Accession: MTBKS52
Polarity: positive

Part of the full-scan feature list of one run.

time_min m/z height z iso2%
0.62 113.969 5.0e1 - -
0.68 146.171 5.4e1 - -
0.70 669.851 1.0e2 - -
0.70 642.890 8.8e1 - -
0.71 110.005 7.7e2 - -
0.71 129.044 3.6e2 - -
0.71 223.996 3.5e2 - -
0.71 140.966 3.1e2 - -
0.71 112.012 2.5e2 - -
0.71 213.923 2.4e2 - -
0.71 200.981 2.1e2 - -
0.71 243.031 1.9e2 - -
0.71 413.896 1.6e2 - -
0.71 225.996 1.3e2 - -
0.71 638.896 1.2e2 - -
0.71 225.000 1.2e2 - -
0.71 670.844 1.1e2 - -
0.71 641.893 1.1e2 - -
0.71 151.041 1.1e2 - -
0.71 671.852 1.0e2 - -
0.71 114.993 1.0e2 - -
0.71 231.937 9.6e1 - -
0.71 414.899 8.8e1 - -
0.71 183.969 8.1e1 - -
0.71 383.941 7.9e1 - -
0.71 672.844 7.7e1 - -
0.71 244.031 7.4e1 - -
0.71 201.984 6.6e1 - -
0.71 127.031 5.3e1 - -
0.71 300.916 4.7e1 - -
0.71 701.811 4.6e1 - -
0.71 189.103 4.5e1 - -
0.72 182.969 2.7e2 - -
0.72 254.951 2.5e2 - -
0.72 111.015 2.4e2 - -
0.72 640.898 1.5e2 - -
0.72 170.072 1.3e2 - -
0.72 128.026 1.3e2 - -
0.72 299.909 8.8e1 - -
0.72 184.969 8.8e1 - -
0.72 444.843 7.4e1 - -
0.72 202.981 7.2e1 - -
0.72 410.939 5.5e1 - -
0.72 147.057 5.3e1 - -
0.72 244.881 4.9e1 - -
0.73 130.049 8.3e1 - -
0.73 273.983 8.0e1 - -
0.73 131.044 6.5e1 - -
0.73 100.028 4.6e1 - -
0.77 526.770 3.2e2 - -
0.77 442.808 2.2e2 - -
0.77 528.769 1.6e2 - -
0.77 610.732 1.3e2 - -
0.77 694.700 9.9e1 - -
0.78 542.743 8.7e2 - -
0.78 544.742 4.6e2 - -
0.78 460.779 3.1e2 - -
0.78 274.884 2.6e2 - -
0.78 546.743 1.4e2 - -
0.78 710.667 1.4e2 - -
0.78 444.805 1.0e2 - -
0.78 358.845 8.1e1 - -
0.79 716.627 3.0e2 - -
0.79 700.658 1.6e2 - -
0.79 374.821 1.6e2 - -
0.79 290.854 2.7e3 - -
0.79 206.888 1.7e3 - -
0.79 122.928 9.9e2 - -
0.79 292.856 8.8e2 - -
0.79 458.780 7.1e2 - -
0.79 208.893 5.2e2 - -
0.79 380.777 3.7e2 - -
0.79 632.668 3.1e2 - -
0.79 718.623 2.2e2 - -
0.79 550.705 1.3e2 - -
0.79 294.857 1.1e2 - -
0.79 796.624 9.5e1 - -
0.79 190.920 9.4e1 - -
0.80 124.929 1.9e2 - -
0.82 208.979 7.5e2 - -
0.82 112.901 4.0e2 - -
0.82 114.900 2.3e2 - -
0.82 175.126 1.7e2 - -
0.83 185.040 3.4e2 - -
0.83 171.024 2.7e2 - -
0.83 348.790 8.7e1 - -
0.84 446.770 1.2e2 - -
0.84 134.052 5.6e1 - -
0.85 174.900 1.7e2 - -
0.85 105.115 4.8e1 - -
0.85 130.053 3.9e2 - -
0.85 102.060 1.0e2 - -
0.86 148.064 4.3e2 - -
0.86 104.074 1.3e2 - -
0.87 147.082 2.6e2 - -
0.87 215.027 1.2e2 - -
0.88 219.035 1.7e2 - -
0.89 159.061 6.4e1 - -
0.90 138.058 2.3e2 - -
0.91 293.072 6.4e2 - -
0.91 138.061 1.6e2 - -
0.92 116.073 4.5e2 - -
0.92 263.025 4.2e2 1 -
0.92 503.227 1.1e2 - -
0.93 543.144 8.0e2 - -
0.93 490.190 2.0e2 - -
0.93 163.067 8.7e1 - -
0.93 261.046 8.6e1 - -
0.93 161.101 7.9e1 - -
0.93 527.174 4.7e1 - -
0.93 1579.503 4.7e1 - -
0.94 335.074 3.3e2 - -
0.94 127.044 2.3e2 - -
0.94 276.130 2.3e2 - -
0.94 1065.328 1.4e2 - -
0.94 325.052 1.4e2 - -
0.94 123.062 9.6e1 - -
0.94 152.065 5.6e1 - -
0.94 326.129 5.6e1 - -
0.94 712.198 5.4e1 - -
0.94 146.094 4.9e1 - -
0.94 112.055 4.9e1 - -
0.94 462.198 4.5e1 - -
0.95 381.073 3.2e3 - -
0.95 382.092 8.1e2 - -
0.95 383.090 6.4e2 - -
0.95 365.116 3.5e2 - -
0.95 724.210 1.2e2 - -
0.95 738.164 1.1e2 1 -
0.95 145.054 1.0e2 - -
0.95 673.199 8.2e1 - -
0.96 396.047 5.7e1 - -
0.96 1543.389 4.6e1 - -
0.96 859.144 9.4e1 - -
0.97 460.219 1.3e2 - -
0.98 118.092 1.5e2 - -
0.99 517.019 1.4e2 - -
1.29 152.064 5.1e1 - -
1.29 118.090 1.1e2 1 -
1.30 118.092 1.4e2 - -
1.32 348.079 7.1e2 1 -
1.32 364.079 5.1e1 - -
1.33 348.082 4.7e2 1 -
1.33 185.014 2.2e2 - -
1.36 141.964 4.7e1 - -
1.38 381.094 6.8e1 - -
1.41 150.064 1.1e2 - -
1.42 133.038 6.9e1 - -
1.51 169.020 1.2e2 - -
1.51 243.001 1.1e2 - -
1.51 113.028 4.6e1 - -
1.52 129.024 1.3e2 - -
1.53 139.008 1.0e2 - -
1.54 393.997 1.2e2 - -
1.54 437.987 9.4e1 - -
1.67 337.101 1.2e2 - -
1.78 123.049 3.1e2 1 -
1.80 322.095 2.5e2 2 -
1.80 643.177 1.6e2 - -
1.80 130.055 6.9e1 - -
1.80 514.139 5.4e1 - -
1.81 330.072 1.2e2 - -
1.83 332.143 6.6e1 - -
1.83 141.966 8.1e1 - -
1.83 113.039 7.6e1 - -
1.87 166.066 5.4e1 - -
1.88 182.085 5.4e2 - -
1.88 165.059 3.6e2 - -
1.88 136.081 2.0e2 - -
1.88 613.172 1.1e2 - -
1.88 147.052 8.6e1 - -
1.88 183.092 7.2e1 - -
1.88 289.986 6.3e1 - -
1.88 166.070 5.3e1 - -
1.89 101.027 1.4e2 - -
1.89 346.063 1.3e2 - -
1.89 408.011 8.7e1 - -
1.89 346.069 1.0e2 - -
1.89 269.171 5.2e1 - -
1.95 348.084 1.9e2 - -
1.96 132.104 4.1e2 1 -
1.98 269.119 2.6e2 - -
1.98 136.067 2.2e2 1 -
2.02 233.158 5.2e1 - -
2.04 132.104 5.4e2 - -
2.05 133.113 7.0e1 - -
2.05 152.060 6.9e1 - -
2.11 141.965 9.1e1 - -
2.11 346.128 6.8e1 1 -
2.12 334.170 9.8e1 - -
2.17 229.163 7.4e1 - -
2.19 261.154 7.8e1 - -
2.21 568.152 6.7e1 - -
2.24 113.970 5.8e1 - -
2.28 141.966 9.1e1 - -
2.33 189.131 5.3e1 - -
2.46 247.141 5.5e1 - -
2.55 120.080 6.7e2 - -
2.55 167.097 1.6e2 - -
2.55 121.090 1.3e2 - -
